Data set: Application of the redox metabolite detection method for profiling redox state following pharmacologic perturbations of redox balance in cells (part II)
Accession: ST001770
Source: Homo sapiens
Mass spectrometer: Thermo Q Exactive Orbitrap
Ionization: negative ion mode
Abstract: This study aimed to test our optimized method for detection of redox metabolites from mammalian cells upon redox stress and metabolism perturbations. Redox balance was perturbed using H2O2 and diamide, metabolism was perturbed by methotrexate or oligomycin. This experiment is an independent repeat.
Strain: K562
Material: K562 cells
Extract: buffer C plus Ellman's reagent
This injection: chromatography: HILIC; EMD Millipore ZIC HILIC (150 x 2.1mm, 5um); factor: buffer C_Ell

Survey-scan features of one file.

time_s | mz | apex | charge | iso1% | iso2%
288 | 506.949 | 1.3e6 | - | - | -
288 | 243.081 | 1.2e6 | - | - | -
290 | 164.072 | 4.0e7 | 1 | 12 | -
290 | 307.112 | 1.6e7 | 1 | 16 | 4
290 | 228.127 | 9.4e6 | - | - | -
290 | 167.005 | 2.5e6 | - | - | -
290 | 229.135 | 2.0e6 | - | - | -
290 | 494.891 | 1.7e6 | - | - | -
290 | 394.761 | 1.3e6 | - | - | -
290 | 416.948 | 1.3e6 | - | - | -
291 | 335.017 | 1.4e6 | - | - | -
292 | 185.969 | 1.2e6 | - | - | -
294 | 812.924 | 3.0e6 | 1 | 41 | -
294 | 426.937 | 1.4e6 | - | - | -
294 | 181.992 | 1.1e6 | - | - | -
296 | 561.992 | 2.1e6 | 1 | 18 | -
296 | 166.018 | 1.7e6 | - | - | -
296 | 281.249 | 1.1e6 | - | - | -
298 | 181.051 | 2.5e6 | - | - | -
302 | 167.035 | 2.1e6 | - | - | -
305 | 230.008 | 2.9e6 | 1 | 14 | -
307 | 170.020 | 1.4e6 | - | - | -
309 | 275.013 | 7.9e7 | 1 | 13 | 4
309 | 228.013 | 6.6e7 | 1 | 13 | 1
309 | 272.003 | 3.2e7 | 1 | 13 | 4
309 | 758.971 | 2.0e7 | 1 | 35 | 17
309 | 198.015 | 1.6e7 | 1 | 14 | 3
309 | 245.015 | 8.3e6 | 1 | 11 | 5
309 | 269.039 | 4.3e6 | - | - | -
309 | 217.021 | 2.2e6 | - | - | -
309 | 126.986 | 1.5e6 | - | - | -
310 | 362.994 | 9.2e7 | 1 | 15 | 4
310 | 319.004 | 1.8e6 | - | - | -
317 | 89.024 | 6.6e6 | - | - | -
319 | 94.981 | 1.6e6 | - | - | -
322 | 726.997 | 8.4e6 | 1 | 34 | 13
324 | 130.087 | 1.3e8 | 1 | 7 | -
324 | 90.028 | 3.9e6 | - | - | -
324 | 137.105 | 1.6e6 | - | - | -
324 | 553.005 | 1.1e6 | - | - | -
326 | 129.020 | 2.3e6 | - | - | -
330 | 89.021 | 1.9e6 | - | - | -
334 | 89.025 | 3.5e8 | 1 | 0 | 1
334 | 90.028 | 1.2e7 | - | - | -
334 | 166.055 | 1.3e6 | - | - | -
339 | 187.042 | 7.7e6 | 1 | 7 | -
339 | 89.021 | 2.1e6 | - | - | -
339 | 186.046 | 1.7e6 | - | - | -
341 | 89.024 | 3.2e8 | - | - | -
341 | 129.020 | 3.4e6 | - | - | -
349 | 130.087 | 8.3e7 | 1 | 7 | -
349 | 137.105 | 1.1e6 | - | - | -
358 | 89.025 | 9.5e7 | - | - | -
367 | 347.026 | 1.4e6 | 1 | 13 | 4
369 | 203.083 | 1.1e7 | 1 | 13 | 1
369 | 148.044 | 7.3e6 | 1 | 6 | 4
369 | 111.009 | 1.3e6 | 1 | 7 | -
369 | 233.031 | 1.1e6 | - | - | -
369 | 85.030 | 1.1e6 | 1 | 5 | -
375 | 254.016 | 9.9e6 | 1 | 7 | 2
380 | 89.025 | 7.0e6 | - | - | -
380 | 236.005 | 2.1e6 | 1 | 7 | -
382 | 217.083 | 1.2e6 | - | - | -
385 | 320.063 | 1.3e7 | 1 | 14 | 3
385 | 302.052 | 8.9e6 | 1 | 13 | 2
385 | 279.060 | 3.5e6 | 1 | 13 | -
386 | 128.035 | 5.8e8 | 1 | 6 | 1
386 | 364.992 | 1.7e8 | 1 | 15 | 8
386 | 173.009 | 7.9e6 | 1 | 7 | -
386 | 153.997 | 6.8e6 | 1 | 5 | 5
386 | 142.999 | 4.2e6 | - | - | -
386 | 257.078 | 3.7e6 | 1 | 10 | -
386 | 321.002 | 3.4e6 | 1 | 14 | 7
386 | 752.977 | 3.3e6 | 1 | 40 | 20
386 | 165.997 | 2.5e6 | - | - | -
386 | 730.993 | 2.3e6 | - | - | -
386 | 129.032 | 2.1e6 | - | - | -
386 | 150.017 | 1.8e6 | - | - | -
386 | 386.974 | 1.7e6 | 1 | 17 | 14
386 | 651.092 | 1.7e6 | 1 | 30 | 11
386 | 189.004 | 1.2e6 | - | - | -
386 | 120.999 | 1.1e6 | - | - | -
388 | 274.000 | 2.2e7 | 1 | 13 | 9
388 | 230.011 | 6.6e6 | 1 | 13 | 8
388 | 123.999 | 3.5e6 | 1 | 5 | -
388 | 241.021 | 2.3e6 | 1 | 13 | 7
388 | 150.002 | 1.7e6 | - | - | -
388 | 197.031 | 1.7e6 | 1 | 13 | -
388 | 167.005 | 1.6e6 | 1 | 13 | -
388 | 152.989 | 1.1e6 | - | - | -
393 | 254.016 | 7.6e6 | 1 | 7 | 2
393 | 236.005 | 1.8e6 | 1 | 7 | -
395 | 146.046 | 3.1e6 | 1 | 6 | -
399 | 189.041 | 2.4e6 | 1 | 7 | -
399 | 166.055 | 1.1e6 | - | - | -
401 | 320.063 | 1.9e6 | - | - | -
401 | 94.981 | 1.3e6 | - | - | -
401 | 302.052 | 1.3e6 | 1 | 11 | -
404 | 126.905 | 2.6e6 | - | - | -
404 | 243.063 | 1.2e6 | 1 | 11 | 2
412 | 166.055 | 1.2e6 | 1 | 7 | -
412 | 75.009 | 1.1e6 | - | - | -
414 | 142.999 | 1.1e6 | - | - | -
417 | 116.072 | 2.4e7 | 1 | 6 | -
419 | 94.981 | 1.4e6 | - | - | -
421 | 151.026 | 5.0e6 | 1 | 5 | -
425 | 121.030 | 1.0e6 | - | - | -
430 | 333.019 | 2.9e6 | 1 | 14 | -
430 | 289.029 | 1.1e6 | 1 | 13 | 4
430 | 166.055 | 1.0e6 | - | - | -
434 | 114.056 | 4.2e7 | 1 | 5 | -
435 | 347.026 | 1.1e6 | 1 | 15 | -
436 | 121.030 | 1.5e6 | - | - | -
443 | 261.062 | 2.7e6 | 1 | 11 | 2
443 | 348.964 | 1.6e6 | 1 | 13 | 11
445 | 180.067 | 3.0e7 | 1 | 10 | 1
445 | 173.009 | 3.0e6 | 1 | 7 | -
445 | 151.061 | 3.0e6 | 1 | 7 | -
445 | 383.123 | 2.6e6 | 1 | 18 | 2
445 | 142.999 | 1.8e6 | 1 | 6 | -
445 | 202.049 | 1.3e6 | 1 | 10 | -
445 | 179.056 | 1.2e6 | 1 | 17 | 9
445 | 354.084 | 1.0e6 | 1 | 15 | 3
445 | 190.094 | 1.0e6 | - | - | -
447 | 105.019 | 6.7e6 | 1 | 4 | -
451 | 149.046 | 1.0e6 | 1 | 5 | -
466 | 130.015 | 1.4e6 | - | - | -
466 | 403.557 | 1.2e6 | 2 | 27 | -
469 | 94.981 | 1.5e6 | - | - | -
469 | 101.024 | 1.1e6 | 1 | 5 | -
471 | 367.106 | 3.2e6 | 1 | 13 | 3
471 | 89.025 | 3.1e6 | - | - | -
471 | 190.036 | 2.2e6 | 1 | 7 | -
471 | 71.014 | 1.7e6 | 1 | 4 | -
471 | 179.056 | 1.4e6 | 1 | 7 | -
471 | 113.025 | 1.4e6 | 1 | 6 | -
471 | 87.009 | 1.2e6 | - | - | -
473 | 165.020 | 6.8e6 | 1 | 9 | -
473 | 121.030 | 2.5e6 | 1 | 9 | -
475 | 323.080 | 1.5e6 | 1 | 13 | 3
477 | 327.058 | 3.7e6 | 1 | 11 | 3
477 | 287.052 | 1.5e6 | 1 | 11 | 2
477 | 136.033 | 1.4e6 | - | - | -
484 | 167.021 | 7.8e6 | 1 | 5 | -
485 | 335.050 | 1.2e6 | 1 | 9 | -
486 | 355.053 | 3.0e6 | 1 | 13 | 3
486 | 331.054 | 2.3e6 | 1 | 11 | 2
486 | 359.049 | 1.3e6 | 1 | 11 | 2
490 | 163.025 | 2.9e7 | 1 | 6 | 1
490 | 103.004 | 7.0e6 | 1 | 3 | 1
490 | 245.043 | 1.5e6 | 1 | 9 | 3
490 | 485.020 | 1.4e6 | 1 | 20 | 8
490 | 353.090 | 1.2e6 | 1 | 13 | 1
492 | 135.030 | 4.2e7 | 1 | 4 | 1
492 | 181.072 | 1.3e7 | 1 | 7 | 1
492 | 307.048 | 2.0e6 | 1 | 9 | -
494 | 279.053 | 3.1e6 | 1 | 9 | 2
494 | 325.095 | 2.1e6 | 1 | 11 | -
495 | 316.991 | 8.4e7 | 1 | 11 | 9
495 | 153.997 | 9.9e6 | 1 | 7 | 4
495 | 656.974 | 3.0e6 | 1 | 28 | 17
495 | 106.996 | 3.0e6 | 1 | 8 | -
495 | 229.959 | 1.4e6 | - | - | -
496 | 634.992 | 8.2e6 | 1 | 25 | 19
497 | 197.987 | 6.6e7 | 1 | 7 | 4
497 | 320.998 | 1.5e6 | 1 | 11 | -
497 | 184.961 | 1.4e6 | - | - | -
501 | 185.969 | 2.2e6 | - | - | -
501 | 338.973 | 2.0e6 | 1 | 8 | 8
503 | 270.946 | 3.6e6 | 1 | 6 | 100
503 | 217.048 | 2.9e6 | - | - | -
503 | 189.004 | 1.8e6 | - | - | -
503 | 112.988 | 1.7e6 | - | - | -
508 | 145.014 | 1.4e8 | 1 | 6 | 1
508 | 115.004 | 4.2e6 | 1 | 5 | -
508 | 180.991 | 1.5e6 | - | - | -
508 | 219.046 | 1.2e6 | - | - | -
508 | 161.009 | 1.1e6 | 1 | 11 | -
508 | 258.982 | 1.0e6 | - | - | -
508 | 157.037 | 1.0e6 | - | - | -
510 | 173.009 | 1.2e7 | 1 | 8 | 1
510 | 142.999 | 1.0e7 | 1 | 6 | 10
510 | 99.009 | 8.3e6 | 1 | 4 | -
510 | 190.036 | 5.8e6 | 1 | 7 | -
510 | 111.009 | 4.8e6 | 1 | 5 | -
510 | 175.025 | 2.6e6 | 1 | 8 | -
510 | 290.089 | 1.8e6 | 1 | 12 | -
510 | 92.928 | 1.3e6 | - | - | -
510 | 244.023 | 1.2e6 | - | - | -
510 | 326.065 | 1.2e6 | 1 | 11 | 31
510 | 260.981 | 1.0e6 | 1 | 1 | -
512 | 215.033 | 1.8e8 | 1 | 7 | 35
512 | 226.997 | 1.1e8 | 1 | 7 | 33
512 | 129.019 | 1.5e7 | 1 | 5 | -
512 | 96.970 | 9.3e6 | - | - | -
512 | 208.986 | 6.8e6 | 1 | 6 | 35
512 | 117.019 | 2.4e6 | 1 | 7 | -
512 | 112.988 | 2.3e6 | - | - | -
512 | 275.054 | 1.7e6 | - | - | -
512 | 192.023 | 1.2e6 | - | - | -
